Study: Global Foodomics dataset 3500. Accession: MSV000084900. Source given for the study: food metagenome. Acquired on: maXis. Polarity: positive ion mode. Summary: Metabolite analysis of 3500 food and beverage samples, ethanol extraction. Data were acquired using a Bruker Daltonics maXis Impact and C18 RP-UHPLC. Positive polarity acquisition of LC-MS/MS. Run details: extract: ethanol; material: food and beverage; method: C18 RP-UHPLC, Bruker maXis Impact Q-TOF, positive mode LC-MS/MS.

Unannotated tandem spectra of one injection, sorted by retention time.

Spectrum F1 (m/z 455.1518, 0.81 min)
(455.152, 100.0%) (317.087, 3.6%)

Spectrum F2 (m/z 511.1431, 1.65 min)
(511.143, 54.1%) (349.096, 9.5%) (348.096, 9.5%) (347.095, 100.0%) (259.083, 5.7%) (203.051, 4.2%)

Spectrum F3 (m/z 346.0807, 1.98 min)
(257.032, 10.7%) (239.021, 6.6%) (237.027, 19.3%) (219.018, 11.9%) (201.007, 6.5%) (185.040, 7.4%) (165.054, 21.2%) (148.047, 8.4%) (147.044, 100.0%) (119.049, 11.9%)

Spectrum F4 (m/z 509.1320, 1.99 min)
(384.070, 18.5%) (383.065, 100.0%) (365.055, 21.8%) (335.042, 8.0%) (281.036, 8.1%) (257.032, 14.6%) (237.029, 22.4%) (219.016, 25.2%) (201.008, 8.8%) (147.044, 83.3%)

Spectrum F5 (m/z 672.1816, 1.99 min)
(529.103, 4.2%) (383.065, 10.0%) (365.052, 2.6%) (350.094, 10.5%) (349.089, 100.0%) (346.080, 4.8%) (187.036, 5.5%) (185.041, 15.4%) (165.054, 21.9%) (147.043, 11.9%)

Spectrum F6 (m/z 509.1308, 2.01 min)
(384.066, 23.0%) (383.066, 100.0%) (365.052, 19.5%) (281.034, 8.6%) (257.032, 12.4%) (237.027, 28.5%) (219.017, 20.5%) (201.007, 9.8%) (148.047, 11.4%) (147.043, 58.1%)

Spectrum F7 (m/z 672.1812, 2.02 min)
(529.101, 4.8%) (383.065, 12.5%) (365.054, 2.5%) (350.093, 12.4%) (349.089, 100.0%) (346.082, 5.1%) (187.035, 4.7%) (185.041, 16.1%) (165.054, 20.6%) (147.043, 13.3%)

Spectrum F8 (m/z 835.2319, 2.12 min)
(530.108, 14.1%) (529.103, 46.4%) (384.068, 10.2%) (383.066, 33.0%) (365.055, 7.5%) (346.081, 100.0%) (264.057, 10.0%) (147.044, 22.8%) (145.050, 19.6%) (127.037, 9.3%)

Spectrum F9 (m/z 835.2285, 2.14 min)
(530.104, 11.7%) (529.104, 42.6%) (425.075, 12.5%) (384.067, 9.6%) (383.065, 47.4%) (346.080, 100.0%) (264.057, 14.2%) (147.041, 38.3%) (145.049, 20.7%) (127.037, 11.0%)

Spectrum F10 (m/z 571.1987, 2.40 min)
(298.097, 19.5%) (297.094, 100.0%) (185.040, 18.5%) (147.044, 2.3%) (135.042, 5.0%)

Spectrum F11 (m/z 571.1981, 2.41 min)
(299.098, 3.6%) (298.098, 15.4%) (297.094, 100.0%) (185.042, 20.3%) (135.040, 4.6%)

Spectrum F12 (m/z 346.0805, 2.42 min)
(239.019, 4.9%) (237.027, 7.9%) (219.016, 8.0%) (187.034, 11.7%) (185.085, 7.4%) (185.037, 6.2%) (165.057, 18.0%) (148.047, 10.3%) (147.043, 100.0%) (119.049, 10.7%)

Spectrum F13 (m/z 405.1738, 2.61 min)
(405.173, 100.0%) (403.157, 37.8%) (293.090, 4.8%) (147.044, 3.6%) (116.072, 4.3%)

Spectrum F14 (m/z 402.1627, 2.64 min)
(335.099, 54.5%) (311.099, 80.0%) (305.090, 49.7%) (293.088, 100.0%) (237.029, 66.7%) (219.015, 56.3%) (127.042, 81.2%) (116.070, 56.3%)

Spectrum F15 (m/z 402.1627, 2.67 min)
(335.094, 54.0%) (311.100, 26.4%) (293.088, 100.0%) (275.074, 27.6%) (177.003, 27.9%) (158.996, 24.2%) (129.052, 32.2%) (85.030, 45.4%)

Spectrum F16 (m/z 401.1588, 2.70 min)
(335.092, 100.0%) (311.103, 59.9%) (293.084, 64.4%) (219.016, 72.7%) (151.036, 57.6%) (127.038, 97.0%)

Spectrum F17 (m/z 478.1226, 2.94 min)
(318.086, 9.7%) (317.083, 100.0%) (229.067, 4.7%) (165.055, 18.5%) (147.043, 23.8%) (145.049, 3.7%) (133.049, 4.8%) (127.037, 3.3%) (115.039, 5.3%) (73.029, 3.8%)

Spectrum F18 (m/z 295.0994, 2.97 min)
(249.026, 2.1%) (148.047, 10.4%) (147.042, 100.0%) (146.060, 7.8%) (119.048, 25.7%) (91.055, 3.1%)

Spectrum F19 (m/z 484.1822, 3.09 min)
(320.134, 22.8%) (258.106, 8.4%) (256.116, 7.8%) (230.110, 7.2%) (187.058, 10.0%) (176.091, 13.0%) (147.043, 13.9%) (127.037, 8.7%) (117.073, 9.1%) (116.070, 100.0%)

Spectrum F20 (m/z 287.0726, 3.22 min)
(257.032, 76.2%) (239.020, 30.4%) (231.055, 13.1%) (221.012, 18.2%) (213.046, 17.0%) (211.027, 21.4%) (195.032, 12.9%) (193.016, 14.5%) (147.043, 100.0%) (119.049, 33.8%)

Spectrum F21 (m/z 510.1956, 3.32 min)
(364.156, 5.4%) (346.146, 11.2%) (328.140, 8.6%) (300.138, 5.0%) (207.100, 6.0%) (202.107, 7.0%) (161.095, 6.9%) (147.044, 5.9%) (143.088, 10.1%) (142.085, 100.0%)

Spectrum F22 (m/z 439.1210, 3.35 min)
(439.122, 100.0%) (396.132, 10.3%) (395.131, 61.5%) (353.123, 22.6%) (271.054, 7.7%) (181.085, 7.2%) (153.127, 6.8%) (151.073, 11.8%) (147.042, 10.9%) (109.026, 5.8%)

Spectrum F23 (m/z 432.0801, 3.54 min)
(271.040, 27.3%) (237.028, 8.4%) (201.006, 8.9%) (185.081, 9.4%) (165.054, 10.2%) (159.029, 10.8%) (148.046, 11.2%) (147.043, 100.0%) (127.037, 13.6%) (119.048, 11.8%)

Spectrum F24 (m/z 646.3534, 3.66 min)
(646.355, 44.6%) (644.315, 6.2%) (485.302, 6.4%) (484.301, 37.0%) (466.296, 5.4%) (251.090, 5.8%) (185.073, 6.6%) (184.073, 100.0%) (127.041, 4.4%) (104.106, 14.7%)

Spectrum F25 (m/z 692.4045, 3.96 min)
(692.409, 32.0%) (675.377, 89.8%) (184.072, 52.2%) (177.111, 53.3%) (145.049, 39.4%) (137.059, 25.0%) (133.085, 100.0%) (127.038, 35.0%) (89.060, 70.2%) (87.042, 38.5%)

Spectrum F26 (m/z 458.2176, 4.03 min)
(458.216, 6.3%) (400.150, 8.6%) (399.143, 32.3%) (382.133, 20.5%) (381.132, 100.0%) (370.138, 7.1%) (369.131, 29.4%) (366.113, 7.0%) (309.107, 8.2%) (147.044, 6.0%)

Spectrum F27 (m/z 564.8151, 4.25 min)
(481.261, 8.9%) (437.228, 11.0%) (393.206, 16.0%) (305.154, 13.5%) (261.130, 10.9%) (249.109, 100.0%) (187.072, 11.1%) (147.044, 13.8%) (133.085, 20.7%) (89.059, 11.9%)

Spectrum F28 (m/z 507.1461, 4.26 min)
(507.148, 23.7%) (418.116, 34.4%) (417.115, 88.7%) (349.089, 27.2%) (254.070, 11.9%) (253.065, 100.0%) (185.040, 11.7%) (177.053, 53.3%) (147.042, 17.9%) (146.059, 11.9%)

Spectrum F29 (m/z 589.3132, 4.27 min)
(589.309, 100.0%) (587.304, 14.1%) (586.802, 25.0%) (586.301, 39.6%) (393.210, 4.1%) (349.183, 2.7%) (261.128, 3.1%) (147.045, 3.7%) (133.085, 6.7%) (89.060, 5.2%)

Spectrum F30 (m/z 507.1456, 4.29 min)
(507.147, 18.2%) (418.118, 26.4%) (417.114, 82.2%) (349.085, 18.8%) (343.097, 8.7%) (254.070, 13.5%) (253.066, 100.0%) (253.031, 9.4%) (185.040, 10.5%) (147.042, 14.1%)

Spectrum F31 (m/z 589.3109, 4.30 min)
(589.308, 100.0%) (587.301, 10.3%) (587.206, 6.7%) (586.801, 22.1%) (586.301, 41.8%) (481.261, 4.3%) (393.206, 4.3%) (305.161, 4.3%) (133.085, 9.0%) (89.059, 5.6%)

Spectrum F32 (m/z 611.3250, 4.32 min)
(611.323, 100.0%) (609.316, 10.7%) (608.817, 21.7%) (608.315, 37.4%) (481.262, 3.0%) (437.234, 3.0%) (393.209, 3.8%) (349.181, 3.8%) (133.084, 5.5%) (89.059, 3.9%)

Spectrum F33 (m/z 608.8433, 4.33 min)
(481.259, 48.7%) (437.232, 43.2%) (393.209, 49.4%) (349.180, 38.5%) (305.152, 46.8%) (199.094, 30.1%) (177.110, 37.6%) (147.042, 53.4%) (133.085, 100.0%) (89.058, 75.4%)

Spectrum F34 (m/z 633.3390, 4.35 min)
(633.335, 100.0%) (631.828, 4.0%) (631.330, 10.0%) (630.829, 24.2%) (630.325, 37.7%) (393.210, 5.4%) (177.110, 4.1%) (136.060, 6.2%) (133.084, 8.1%) (89.060, 7.1%)

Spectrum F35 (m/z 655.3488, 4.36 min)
(655.348, 100.0%) (653.344, 10.8%) (652.844, 17.5%) (652.339, 37.5%) (481.259, 5.9%) (437.235, 6.7%) (393.208, 8.1%) (177.110, 9.2%) (133.083, 13.0%) (89.059, 10.2%)

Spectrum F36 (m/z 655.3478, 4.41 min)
(655.349, 100.0%) (653.342, 9.2%) (652.838, 22.1%) (652.341, 33.8%) (368.174, 4.7%) (367.172, 25.0%) (311.143, 16.3%) (177.111, 4.6%) (133.083, 10.4%) (89.058, 8.3%)

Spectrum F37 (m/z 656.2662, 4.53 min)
(656.268, 20.6%) (597.194, 12.9%) (403.138, 13.7%) (207.063, 44.0%) (196.068, 10.0%) (195.063, 100.0%) (179.070, 16.1%) (175.038, 5.9%) (151.036, 5.2%) (147.041, 17.4%)

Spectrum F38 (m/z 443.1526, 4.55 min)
(265.150, 10.0%) (248.127, 5.9%) (196.104, 5.7%) (195.101, 10.7%) (178.053, 13.3%) (177.052, 100.0%) (167.067, 8.1%) (163.073, 15.4%) (147.043, 12.3%) (145.028, 41.7%)

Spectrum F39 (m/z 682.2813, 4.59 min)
(682.282, 16.4%) (624.210, 6.4%) (623.209, 14.2%) (403.135, 4.1%) (222.082, 15.3%) (221.079, 100.0%) (207.063, 28.2%) (179.069, 10.9%) (177.053, 3.5%) (147.042, 8.9%)

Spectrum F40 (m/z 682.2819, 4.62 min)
(682.282, 18.2%) (624.211, 5.4%) (623.209, 13.4%) (403.134, 4.2%) (222.082, 13.7%) (221.079, 100.0%) (208.064, 3.1%) (207.062, 30.4%) (179.067, 10.5%) (147.042, 15.6%)

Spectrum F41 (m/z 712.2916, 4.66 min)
(712.291, 17.5%) (653.221, 5.3%) (403.136, 5.6%) (252.092, 14.3%) (251.089, 100.0%) (208.067, 3.5%) (207.063, 21.5%) (179.069, 8.1%) (147.042, 4.8%)

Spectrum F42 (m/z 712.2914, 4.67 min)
(712.293, 12.0%) (653.222, 3.2%) (403.135, 3.1%) (252.092, 12.0%) (251.089, 100.0%) (208.067, 3.0%) (207.064, 21.3%) (179.069, 6.9%) (175.036, 3.1%) (147.042, 6.4%)

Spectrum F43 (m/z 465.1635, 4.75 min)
(347.074, 15.0%) (279.010, 23.6%) (231.040, 16.9%) (199.070, 47.8%) (177.030, 20.7%) (155.081, 20.4%) (145.059, 38.9%) (130.048, 100.0%) (129.064, 14.9%) (84.044, 54.5%)

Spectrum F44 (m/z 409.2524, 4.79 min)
(409.254, 100.0%) (332.254, 13.0%) (308.252, 15.5%) (253.104, 11.9%) (215.127, 11.7%) (206.121, 12.0%) (138.130, 11.2%) (133.101, 13.9%)

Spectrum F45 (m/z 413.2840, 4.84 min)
(413.285, 100.0%) (411.269, 10.6%) (332.256, 2.2%)

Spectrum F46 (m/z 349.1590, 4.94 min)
(349.159, 100.0%) (289.137, 13.6%) (271.131, 10.4%) (247.127, 17.7%) (147.042, 4.7%)

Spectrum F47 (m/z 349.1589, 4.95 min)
(349.159, 100.0%) (290.144, 1.6%) (289.140, 13.2%) (272.132, 2.3%) (271.127, 10.1%) (248.131, 5.9%) (247.128, 21.3%) (189.005, 1.8%) (133.098, 2.1%)

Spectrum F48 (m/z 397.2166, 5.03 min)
(397.215, 100.0%) (337.196, 12.2%) (319.186, 7.0%) (296.186, 2.7%) (295.189, 9.2%)

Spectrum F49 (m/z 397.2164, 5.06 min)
(397.216, 100.0%) (337.195, 8.0%) (319.188, 6.8%) (296.188, 2.8%) (295.184, 11.4%) (195.134, 2.5%)

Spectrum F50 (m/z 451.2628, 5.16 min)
(451.262, 100.0%) (449.246, 5.6%) (432.268, 1.7%) (393.258, 2.2%) (392.246, 2.5%) (391.244, 13.7%) (373.233, 4.5%) (350.234, 3.8%) (349.232, 14.7%) (347.217, 1.6%)

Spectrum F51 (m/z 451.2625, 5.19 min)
(451.262, 100.0%) (449.248, 1.5%) (392.246, 1.0%) (391.242, 2.7%) (374.235, 0.7%) (373.230, 4.7%) (351.238, 0.6%) (350.236, 4.5%) (349.231, 22.3%) (125.021, 0.9%)

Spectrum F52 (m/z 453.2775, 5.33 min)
(453.278, 100.0%) (451.262, 15.9%) (394.259, 3.4%) (393.256, 15.7%) (391.242, 1.7%) (375.246, 2.2%) (373.234, 1.4%) (351.250, 2.8%) (349.231, 2.4%) (235.127, 1.0%)

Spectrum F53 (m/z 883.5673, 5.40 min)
(455.286, 4.7%) (454.281, 27.8%) (453.277, 100.0%) (452.266, 3.0%) (451.262, 10.7%)

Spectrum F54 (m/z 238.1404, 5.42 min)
(238.140, 12.1%) (179.122, 9.0%) (178.120, 100.0%) (150.125, 4.4%) (149.079, 2.6%) (148.074, 15.1%) (137.093, 4.2%) (136.110, 22.1%) (119.083, 2.8%) (109.063, 8.1%)

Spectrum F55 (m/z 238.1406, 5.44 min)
(238.140, 10.7%) (179.123, 8.7%) (178.120, 100.0%) (150.125, 5.8%) (149.078, 6.0%) (148.073, 17.4%) (137.096, 6.9%) (136.110, 28.0%) (121.089, 4.3%) (109.062, 8.4%)

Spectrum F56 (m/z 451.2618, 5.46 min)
(451.261, 100.0%) (449.248, 49.6%) (391.242, 6.7%) (373.237, 4.2%) (371.217, 2.9%) (350.234, 3.5%) (349.230, 15.9%) (348.218, 3.3%) (347.213, 16.2%) (319.148, 7.2%)

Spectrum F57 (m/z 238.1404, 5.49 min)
(238.139, 10.6%) (179.123, 8.1%) (178.120, 100.0%) (150.123, 5.1%) (148.074, 17.2%) (137.090, 2.6%) (136.109, 26.7%) (119.083, 4.7%) (109.063, 10.2%) (108.080, 2.6%)

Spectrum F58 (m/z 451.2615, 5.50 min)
(451.262, 100.0%) (449.245, 74.0%) (393.254, 13.4%) (391.247, 6.2%) (389.227, 12.7%) (371.218, 6.1%) (350.228, 8.0%) (349.232, 13.4%) (347.213, 20.2%) (323.145, 8.6%)

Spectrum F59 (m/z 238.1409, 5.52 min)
(238.141, 10.5%) (179.124, 15.2%) (178.121, 100.0%) (162.090, 4.6%) (150.123, 5.7%) (148.074, 23.9%) (136.109, 26.2%) (119.081, 5.8%) (109.063, 8.8%) (108.079, 6.0%)

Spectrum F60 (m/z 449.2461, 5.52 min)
(449.247, 100.0%) (393.260, 5.5%) (392.250, 4.0%) (391.241, 9.2%) (373.229, 6.5%) (349.234, 9.4%) (348.211, 4.9%) (347.213, 17.9%) (319.149, 12.7%) (195.131, 4.0%)

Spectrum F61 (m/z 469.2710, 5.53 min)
(469.273, 59.6%) (467.257, 52.7%) (381.184, 23.0%) (351.175, 17.8%) (295.149, 67.1%) (196.064, 14.6%) (195.059, 70.6%) (182.053, 100.0%) (165.050, 18.3%) (125.019, 20.3%)

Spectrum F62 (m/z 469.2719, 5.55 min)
(469.271, 51.6%) (467.257, 44.3%) (381.184, 27.2%) (295.148, 32.9%) (196.065, 14.6%) (195.059, 98.0%) (182.053, 100.0%) (165.050, 26.1%) (125.020, 16.1%) (123.038, 14.8%)

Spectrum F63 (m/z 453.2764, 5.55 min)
(453.278, 100.0%) (451.262, 67.9%) (450.248, 12.5%) (395.271, 9.2%) (393.254, 15.0%) (391.246, 7.0%) (375.242, 4.7%) (351.247, 8.2%) (349.229, 12.9%) (255.155, 5.7%)

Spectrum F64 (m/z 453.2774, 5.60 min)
(453.277, 93.5%) (451.261, 100.0%) (393.256, 5.1%) (392.247, 3.4%) (391.242, 8.3%) (375.241, 4.0%) (373.229, 4.7%) (351.244, 8.7%) (351.174, 5.5%) (349.231, 6.2%)

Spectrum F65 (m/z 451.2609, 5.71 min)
(451.261, 100.0%) (449.247, 14.6%) (391.241, 12.5%) (375.247, 3.4%) (373.231, 9.4%) (351.244, 4.8%) (349.231, 8.9%) (325.159, 13.5%) (321.164, 14.5%) (295.145, 4.9%)

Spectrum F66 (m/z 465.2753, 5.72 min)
(465.276, 100.0%) (405.258, 4.0%) (393.185, 6.1%) (379.163, 7.2%) (377.154, 3.9%) (364.248, 11.2%) (363.247, 30.1%) (321.129, 5.4%) (293.129, 12.0%) (195.058, 6.3%)

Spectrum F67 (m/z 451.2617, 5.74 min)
(451.261, 100.0%) (449.245, 9.6%) (393.253, 2.8%) (391.240, 8.7%) (374.234, 2.9%) (373.232, 5.3%) (350.234, 3.4%) (349.230, 16.6%) (325.159, 15.1%) (321.161, 3.3%)

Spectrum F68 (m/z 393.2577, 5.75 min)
(393.256, 100.0%) (391.249, 5.4%) (333.238, 12.0%) (283.147, 15.5%) (281.170, 4.9%) (216.134, 16.9%) (151.105, 5.7%) (121.099, 4.9%)

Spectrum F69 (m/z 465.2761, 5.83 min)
(465.279, 100.0%) (463.248, 34.3%) (407.270, 37.2%) (389.263, 30.1%) (377.155, 22.4%) (367.196, 22.4%) (363.236, 35.4%) (295.144, 32.2%) (195.136, 39.6%) (195.061, 22.7%)

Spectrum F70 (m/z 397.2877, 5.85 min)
(397.288, 100.0%) (395.271, 46.8%) (335.252, 2.0%)

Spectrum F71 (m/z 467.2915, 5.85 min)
(467.292, 100.0%) (465.275, 25.8%) (408.275, 5.0%) (407.274, 11.3%) (393.179, 5.9%) (389.258, 4.4%) (365.262, 4.3%) (363.244, 7.1%) (295.148, 7.3%) (293.135, 4.5%)

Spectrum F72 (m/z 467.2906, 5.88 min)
(467.292, 100.0%) (465.275, 5.7%) (407.272, 10.2%) (389.263, 5.4%) (365.264, 10.0%) (349.159, 4.9%) (323.142, 7.0%) (295.149, 7.4%) (195.059, 8.4%) (182.050, 7.3%)

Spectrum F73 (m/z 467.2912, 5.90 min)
(467.292, 100.0%) (465.270, 2.3%) (407.267, 5.5%) (390.262, 2.4%) (389.259, 7.1%) (366.266, 3.7%) (365.262, 13.6%) (323.143, 5.5%) (295.145, 9.5%) (195.060, 2.9%)

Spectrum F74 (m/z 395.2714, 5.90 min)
(395.272, 100.0%) (393.254, 56.4%) (380.310, 13.2%) (338.264, 6.5%) (296.256, 8.8%) (278.246, 7.6%) (195.060, 7.5%) (121.098, 6.8%) (119.083, 8.2%) (107.082, 6.6%)

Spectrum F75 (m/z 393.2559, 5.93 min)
(393.256, 100.0%) (391.235, 3.9%) (333.238, 11.9%) (253.135, 8.3%) (135.114, 3.9%) (121.100, 3.8%) (109.099, 6.0%) (95.083, 7.3%) (93.067, 3.8%) (81.068, 3.5%)

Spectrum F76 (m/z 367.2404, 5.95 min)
(367.239, 100.0%) (121.028, 5.5%)

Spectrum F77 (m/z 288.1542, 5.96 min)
(288.155, 39.7%) (153.112, 3.5%) (152.108, 2.0%) (139.092, 2.1%) (138.089, 25.7%) (136.044, 8.1%) (135.041, 100.0%)

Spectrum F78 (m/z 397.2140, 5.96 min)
(395.271, 20.6%) (381.311, 10.0%) (380.309, 30.6%) (322.269, 8.0%) (281.261, 14.1%) (280.259, 100.0%) (209.068, 6.7%) (195.060, 35.6%) (182.051, 10.6%) (125.018, 5.4%)

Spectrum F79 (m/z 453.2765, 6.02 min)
(453.274, 100.0%) (451.259, 50.2%) (450.254, 8.8%) (394.258, 5.8%) (393.256, 30.1%) (391.235, 4.9%) (363.172, 7.3%) (349.237, 5.5%) (296.257, 7.0%) (278.244, 4.8%)

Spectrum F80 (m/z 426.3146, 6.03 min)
(309.258, 36.2%) (308.253, 100.0%) (278.241, 5.0%) (263.253, 8.1%) (262.249, 22.9%) (135.118, 4.6%) (128.071, 5.3%) (121.099, 4.0%) (95.079, 4.1%) (93.068, 5.9%)

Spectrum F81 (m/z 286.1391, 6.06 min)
(286.141, 11.6%) (202.055, 9.1%) (201.051, 100.0%) (173.056, 8.7%) (171.040, 20.4%) (159.041, 6.2%) (151.095, 4.3%) (143.045, 23.4%) (135.041, 34.4%) (115.051, 22.5%)

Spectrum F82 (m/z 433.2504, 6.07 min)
(433.250, 100.0%) (377.254, 2.3%) (375.242, 2.9%) (373.231, 7.5%) (355.219, 4.9%) (333.235, 2.3%) (332.219, 3.4%) (331.219, 29.2%) (321.160, 2.2%) (175.144, 2.2%)

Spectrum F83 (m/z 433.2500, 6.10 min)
(433.250, 100.0%) (430.283, 4.1%) (377.259, 2.9%) (374.229, 4.2%) (373.229, 7.6%) (355.220, 5.3%) (332.220, 5.3%) (331.219, 32.2%) (272.252, 7.3%) (254.243, 3.6%)

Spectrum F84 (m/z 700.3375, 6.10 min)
(700.338, 20.2%) (625.308, 21.2%) (554.287, 26.6%) (553.287, 100.0%) (535.277, 15.2%) (450.260, 14.6%) (308.087, 13.9%) (233.054, 19.6%) (179.045, 27.5%) (162.017, 12.6%)

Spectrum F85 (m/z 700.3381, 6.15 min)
(700.342, 24.1%) (625.305, 17.5%) (554.291, 31.4%) (553.287, 100.0%) (535.274, 20.3%) (450.261, 16.5%) (308.088, 18.0%) (233.054, 22.1%) (179.045, 39.6%) (162.020, 17.9%)

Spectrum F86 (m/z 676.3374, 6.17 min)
(676.342, 19.7%) (530.293, 34.1%) (529.287, 100.0%) (426.260, 19.2%) (291.228, 55.4%) (233.055, 18.3%) (179.046, 39.2%) (177.030, 51.4%) (162.019, 21.0%) (145.059, 21.9%)

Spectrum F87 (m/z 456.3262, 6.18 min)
(454.276, 4.9%) (453.277, 12.4%) (393.246, 4.1%) (338.299, 3.5%) (297.258, 21.7%) (296.253, 100.0%) (278.245, 3.9%) (210.218, 7.3%) (95.085, 4.1%) (81.033, 3.5%)

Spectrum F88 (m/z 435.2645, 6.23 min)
(435.264, 100.0%) (433.250, 51.8%) (379.274, 4.8%) (377.259, 6.8%) (376.248, 7.3%) (375.246, 27.5%) (373.233, 3.8%) (333.230, 5.8%) (332.223, 3.0%) (331.220, 14.1%)

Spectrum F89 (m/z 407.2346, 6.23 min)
(407.235, 62.5%) (348.223, 4.3%) (347.213, 34.7%) (309.258, 18.8%) (308.253, 100.0%) (263.252, 6.0%) (262.248, 28.9%) (135.114, 5.7%) (128.070, 3.7%) (95.084, 4.4%)

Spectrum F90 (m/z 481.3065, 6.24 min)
(481.307, 100.0%) (479.289, 2.9%) (437.282, 3.2%) (421.282, 4.6%) (404.279, 3.4%) (403.276, 7.0%) (395.200, 3.0%) (379.275, 12.0%) (325.250, 2.7%) (324.248, 17.5%)

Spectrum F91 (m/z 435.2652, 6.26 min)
(435.265, 100.0%) (433.248, 9.1%) (377.259, 1.0%) (376.251, 1.3%) (375.245, 6.7%) (358.240, 1.9%) (357.234, 8.4%) (334.237, 3.2%) (333.235, 15.3%) (331.212, 0.9%)

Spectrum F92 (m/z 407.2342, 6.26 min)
(407.234, 78.1%) (405.304, 4.3%) (348.218, 9.5%) (347.215, 46.4%) (309.257, 19.9%) (308.254, 100.0%) (263.253, 10.0%) (262.249, 33.4%) (135.113, 6.4%) (121.099, 3.7%)

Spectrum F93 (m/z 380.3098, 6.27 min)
(380.310, 100.0%) (362.301, 2.2%) (322.269, 8.5%) (320.289, 3.5%) (281.258, 3.7%) (280.259, 13.5%) (146.078, 3.2%) (105.071, 3.0%) (104.069, 51.6%) (86.058, 10.1%)

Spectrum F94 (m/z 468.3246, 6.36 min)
(310.262, 4.0%) (309.256, 22.1%) (308.253, 100.0%) (263.252, 4.7%) (262.248, 20.4%) (136.059, 4.9%) (135.114, 3.4%) (128.068, 2.5%) (121.098, 2.4%)

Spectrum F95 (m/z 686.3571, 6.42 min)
(686.354, 17.5%) (611.326, 24.8%) (557.316, 14.4%) (539.306, 20.9%) (319.257, 20.8%) (308.085, 25.2%) (301.247, 37.2%) (233.054, 22.9%) (179.045, 100.0%) (162.018, 41.1%)

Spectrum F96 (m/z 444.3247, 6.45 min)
(285.257, 18.8%) (284.253, 100.0%) (239.252, 7.7%) (238.248, 42.3%)

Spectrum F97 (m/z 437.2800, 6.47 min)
(437.280, 100.0%) (435.264, 49.0%) (377.262, 5.9%) (375.245, 11.3%) (359.249, 5.0%) (337.288, 2.8%) (336.283, 11.5%) (335.251, 9.4%) (333.231, 3.1%) (290.277, 4.7%)

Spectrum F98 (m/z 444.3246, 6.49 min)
(286.259, 2.1%) (285.256, 18.8%) (284.253, 100.0%) (239.252, 7.7%) (238.249, 41.3%)

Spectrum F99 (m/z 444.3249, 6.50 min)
(286.258, 2.1%) (285.256, 18.6%) (284.253, 100.0%) (239.251, 8.3%) (238.248, 45.2%)

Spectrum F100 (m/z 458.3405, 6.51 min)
(458.338, 4.7%) (299.272, 19.6%) (298.269, 100.0%) (281.261, 2.5%) (280.258, 12.1%) (212.233, 7.0%) (98.058, 5.6%)

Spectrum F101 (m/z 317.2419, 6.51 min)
(317.245, 4.8%) (150.059, 10.4%) (149.056, 100.0%) (147.113, 5.5%) (105.067, 6.5%) (105.032, 36.8%) (95.085, 5.3%) (95.047, 7.2%) (81.069, 5.0%) (81.031, 6.2%)

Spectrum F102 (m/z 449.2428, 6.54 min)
(449.242, 29.9%) (363.170, 20.9%) (362.161, 20.4%) (361.156, 100.0%) (319.147, 35.8%) (293.128, 19.9%) (264.127, 42.7%) (221.075, 77.5%) (136.058, 73.7%) (125.017, 19.6%)

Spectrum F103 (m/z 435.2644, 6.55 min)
(435.264, 100.0%) (433.249, 7.4%) (377.261, 1.9%) (376.247, 1.6%) (375.243, 8.3%) (359.251, 2.2%) (357.233, 4.4%) (335.250, 3.5%) (333.233, 10.7%) (321.160, 2.7%)

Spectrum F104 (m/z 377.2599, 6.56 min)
(377.259, 100.0%) (375.242, 2.0%) (375.211, 1.7%) (360.283, 3.6%) (359.249, 1.6%) (317.243, 4.1%) (150.060, 6.1%) (149.057, 64.7%) (121.099, 1.8%) (105.031, 9.9%)

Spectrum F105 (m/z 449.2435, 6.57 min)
(388.303, 11.2%) (365.183, 12.6%) (364.175, 14.5%) (363.171, 100.0%) (361.155, 23.9%) (295.144, 13.8%) (195.059, 20.3%) (182.051, 23.4%) (136.059, 61.8%) (125.019, 13.3%)

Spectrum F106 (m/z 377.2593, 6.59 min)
(377.260, 100.0%) (375.296, 4.4%) (375.241, 3.0%) (335.185, 2.8%) (319.185, 2.8%) (276.264, 6.8%) (150.062, 3.8%) (149.057, 27.9%) (105.032, 3.5%) (91.054, 3.1%)

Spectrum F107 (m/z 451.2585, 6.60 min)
(451.259, 31.1%) (408.295, 14.4%) (364.173, 23.4%) (363.171, 100.0%) (319.145, 32.5%) (307.146, 42.9%) (295.147, 39.6%) (195.059, 39.5%) (182.051, 38.9%) (139.032, 12.9%)

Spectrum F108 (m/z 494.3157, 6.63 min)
(494.317, 4.7%) (337.288, 15.2%) (336.283, 100.0%) (334.270, 3.1%) (291.283, 6.4%) (290.278, 32.1%) (185.072, 2.6%) (184.069, 27.6%) (121.098, 2.1%) (104.104, 4.7%)

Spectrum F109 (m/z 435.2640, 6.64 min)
(435.264, 100.0%) (433.251, 2.6%) (375.244, 4.6%) (357.233, 4.5%) (334.238, 2.1%) (333.235, 10.7%) (296.147, 1.3%) (295.146, 5.6%) (277.266, 3.8%) (276.262, 19.3%)

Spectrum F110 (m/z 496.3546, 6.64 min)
(494.328, 3.8%) (437.282, 3.1%) (435.261, 2.7%) (338.290, 3.8%) (337.287, 25.2%) (336.283, 100.0%) (291.284, 6.9%) (290.278, 31.2%) (184.068, 7.8%) (72.082, 3.0%)

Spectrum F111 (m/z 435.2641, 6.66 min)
(435.263, 72.6%) (433.246, 11.7%) (375.242, 7.8%) (373.231, 3.4%) (357.234, 2.2%) (333.233, 7.6%) (295.146, 4.2%) (277.266, 14.6%) (276.262, 100.0%) (133.061, 9.6%)

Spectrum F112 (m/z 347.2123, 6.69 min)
(347.213, 100.0%) (206.184, 10.4%) (135.112, 8.1%) (133.099, 4.8%) (121.099, 5.2%) (107.084, 12.1%) (98.974, 4.3%) (93.065, 7.3%)

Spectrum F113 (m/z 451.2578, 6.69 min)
(451.258, 16.5%) (364.173, 21.2%) (363.170, 100.0%) (350.297, 19.2%) (321.158, 7.7%) (307.144, 9.1%) (295.144, 15.8%) (195.058, 36.1%) (182.050, 28.0%) (125.016, 9.5%)

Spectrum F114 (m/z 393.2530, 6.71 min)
(393.251, 13.3%) (334.268, 2.7%) (315.225, 2.8%) (306.167, 13.1%) (305.166, 100.0%) (277.170, 5.1%) (245.145, 4.3%) (234.216, 6.7%) (154.084, 3.0%) (153.049, 4.0%)

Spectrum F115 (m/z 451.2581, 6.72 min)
(451.258, 13.3%) (364.173, 19.2%) (363.171, 100.0%) (321.160, 8.7%) (295.145, 14.9%) (196.063, 6.0%) (195.059, 36.6%) (182.051, 33.2%) (165.050, 10.7%) (125.018, 9.7%)

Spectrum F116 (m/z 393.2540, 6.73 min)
(393.253, 26.4%) (333.234, 5.3%) (315.230, 5.9%) (306.168, 10.8%) (305.166, 100.0%) (265.135, 9.1%) (245.147, 4.7%) (234.215, 7.1%) (153.050, 21.0%) (140.039, 7.0%)

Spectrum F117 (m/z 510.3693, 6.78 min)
(352.303, 3.5%) (351.302, 25.3%) (350.298, 100.0%) (337.265, 3.5%) (305.298, 5.0%) (304.293, 27.6%) (136.059, 10.6%) (135.114, 2.0%) (86.095, 2.6%)

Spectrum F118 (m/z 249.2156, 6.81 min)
(249.216, 47.9%) (149.128, 18.0%) (135.114, 36.9%) (121.098, 35.6%) (109.099, 29.2%) (107.083, 25.6%) (95.084, 100.0%) (93.068, 38.6%) (81.068, 62.4%) (79.053, 30.5%)
